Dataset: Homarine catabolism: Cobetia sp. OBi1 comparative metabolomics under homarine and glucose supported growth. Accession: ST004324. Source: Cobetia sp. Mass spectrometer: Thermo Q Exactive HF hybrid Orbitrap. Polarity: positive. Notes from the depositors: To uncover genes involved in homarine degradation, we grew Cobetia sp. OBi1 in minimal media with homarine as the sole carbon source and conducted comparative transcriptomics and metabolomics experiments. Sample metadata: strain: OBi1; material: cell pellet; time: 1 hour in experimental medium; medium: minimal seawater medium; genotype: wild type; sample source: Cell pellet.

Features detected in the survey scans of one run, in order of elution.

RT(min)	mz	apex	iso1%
13.13	144.928	7.0e4	-
13.13	166.065	4.8e4	-
13.13	405.010	4.2e4	-
13.13	368.099	4.1e4	-
13.13	611.028	2.9e4	-
13.13	422.037	1.5e4	-
13.13	474.894	1.5e4	-
13.13	186.944	1.5e4	-
13.13	234.918	1.4e4	-
13.13	180.109	1.4e4	-
13.13	254.939	1.3e4	-
13.13	183.975	8.1e3	-
13.15	589.046	5.4e4	17
13.15	176.140	3.0e4	-
13.15	645.200	1.1e4	-
13.15	478.866	9.9e3	-
13.15	633.009	9.0e3	-
13.15	324.077	8.8e3	-
13.15	170.027	8.4e3	-
13.15	136.076	8.0e3	-
13.17	291.130	5.5e4	-
13.17	104.107	2.9e4	-
13.17	527.159	1.8e4	-
13.17	203.007	1.5e4	-
13.17	199.016	1.1e4	-
13.18	427.096	8.9e4	18
13.18	198.008	2.8e4	-
13.18	449.078	2.6e4	-
13.18	291.048	2.1e4	-
13.18	298.903	1.7e4	-
13.18	335.979	1.5e4	-
13.18	107.967	1.3e4	-
13.18	203.956	1.3e4	-
13.18	313.112	8.6e3	-
13.20	220.926	5.0e4	-
13.20	214.971	1.9e4	-
13.22	139.059	3.5e4	-
13.22	522.204	3.0e4	27
13.22	354.099	3.0e4	-
13.22	471.060	8.3e3	-
13.26	199.033	1.1e5	-
13.26	282.101	4.3e4	-
13.26	221.015	4.1e4	-
13.26	409.139	1.0e4	-
13.28	242.997	9.6e3	-
13.28	236.900	8.9e3	-
13.29	142.948	6.8e4	-
13.29	177.051	3.5e4	-
13.29	400.888	3.0e4	27
13.29	134.045	2.5e4	-
13.29	399.892	8.2e3	-
13.31	272.970	4.5e4	-
13.31	164.007	3.7e4	-
13.31	259.148	3.7e4	-
13.31	149.014	3.1e4	-
13.31	122.007	3.1e4	-
13.31	164.930	3.1e4	-
13.31	120.973	1.8e4	-
13.31	242.908	1.5e4	-
13.31	294.952	1.4e4	-
13.31	151.036	1.3e4	-
13.31	276.921	1.3e4	-
13.31	396.917	1.1e4	-
13.31	322.911	9.9e3	-
13.31	458.026	8.1e3	-
13.33	158.165	2.3e4	-
13.33	469.011	1.9e4	-
13.33	442.043	1.5e4	-
13.33	163.033	1.3e4	-
13.35	157.042	4.4e4	-
13.35	464.026	1.4e4	-
13.35	408.030	1.4e4	-
13.37	391.033	7.9e4	13
13.37	386.048	6.0e4	-
13.37	447.028	2.5e4	-
13.37	413.015	2.2e4	-
13.37	431.015	1.2e4	-
13.37	158.922	9.1e3	-
13.38	165.067	3.8e4	-
13.38	152.057	3.5e4	-
13.38	243.073	2.3e4	-
13.38	368.054	1.8e4	-
13.38	172.976	1.1e4	-
13.40	269.035	2.1e4	-
13.42	170.101	9.5e3	-
13.42	140.107	8.8e3	-
13.42	191.018	7.9e3	-
13.43	305.001	4.8e4	-
13.43	207.006	3.8e4	-
13.43	339.015	2.4e4	-
13.43	382.979	1.6e4	-
13.43	298.993	1.4e4	-
13.43	321.004	1.0e4	-
13.43	114.559	8.7e3	-
13.43	195.988	8.7e3	-
13.45	360.997	5.4e4	-
13.45	217.970	3.1e4	-
13.45	306.095	1.6e4	-
13.45	320.975	9.4e3	-
13.45	521.068	9.3e3	-
